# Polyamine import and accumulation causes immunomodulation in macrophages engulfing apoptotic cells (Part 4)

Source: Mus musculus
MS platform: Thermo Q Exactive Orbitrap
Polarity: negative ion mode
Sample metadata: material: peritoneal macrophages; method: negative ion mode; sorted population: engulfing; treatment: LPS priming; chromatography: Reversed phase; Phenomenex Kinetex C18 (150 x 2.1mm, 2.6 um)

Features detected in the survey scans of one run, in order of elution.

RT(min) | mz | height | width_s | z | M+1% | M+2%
3.14 | 97.027 | 1.7e4 | 33 | - | - | -
3.15 | 116.923 | 3.8e4 | 14 | - | - | -
3.15 | 417.322 | 1.9e4 | 2 | - | - | -
3.15 | 278.115 | 1.7e4 | 50 | - | - | -
3.15 | 141.016 | 5.1e4 | 29 | - | - | -
3.15 | 120.027 | 1.5e4 | 9 | - | - | -
3.15 | 170.071 | 1.2e4 | 3 | - | - | -
3.15 | 205.965 | 1.2e4 | 3 | - | - | -
3.15 | 157.122 | 1.1e4 | 12 | - | - | -
3.16 | 116.001 | 1.3e4 | 5 | - | - | -
3.16 | 181.036 | 1.1e4 | 5 | - | - | -
3.17 | 146.022 | 1.6e4 | 10 | - | - | -
3.17 | 197.046 | 1.5e4 | 6 | - | - | -
3.17 | 147.055 | 1.3e4 | 2 | - | - | -
3.18 | 269.248 | 7.0e4 | 3 | - | - | -
3.18 | 142.025 | 2.7e4 | 24 | - | - | -
3.18 | 122.047 | 1.6e4 | 5 | - | - | -
3.18 | 208.062 | 1.4e4 | 8 | - | - | -
3.18 | 176.065 | 1.2e4 | 2 | - | - | -
3.19 | 124.003 | 1.5e4 | 4 | - | - | -
3.19 | 101.023 | 1.8e4 | 34 | - | - | -
3.19 | 123.901 | 1.5e4 | 5 | - | - | -
3.19 | 228.052 | 1.2e4 | 3 | - | - | -
3.20 | 69.016 | 1.6e4 | 36 | - | - | -
3.20 | 147.006 | 1.1e4 | 3 | - | - | -
3.20 | 162.053 | 2.3e4 | 45 | - | - | -
3.20 | 194.046 | 1.6e4 | 4 | - | - | -
3.20 | 154.040 | 1.6e4 | 3 | - | - | -
3.20 | 125.927 | 1.5e4 | 5 | - | - | -
3.20 | 68.994 | 1.4e4 | 20 | - | - | -
3.20 | 254.079 | 1.4e4 | 2 | - | - | -
3.20 | 160.038 | 1.4e4 | 4 | - | - | -
3.20 | 185.065 | 1.2e4 | 3 | - | - | -
3.20 | 220.083 | 1.1e4 | 12 | - | - | -
3.21 | 92.010 | 4.1e4 | 25 | - | - | -
3.22 | 116.923 | 3.8e4 | 3 | - | - | -
3.22 | 256.095 | 1.8e4 | 28 | - | - | -
3.22 | 146.010 | 1.4e4 | 3 | - | - | -
3.22 | 109.050 | 1.3e4 | 8 | - | - | -
3.22 | 214.109 | 1.4e4 | 11 | - | - | -
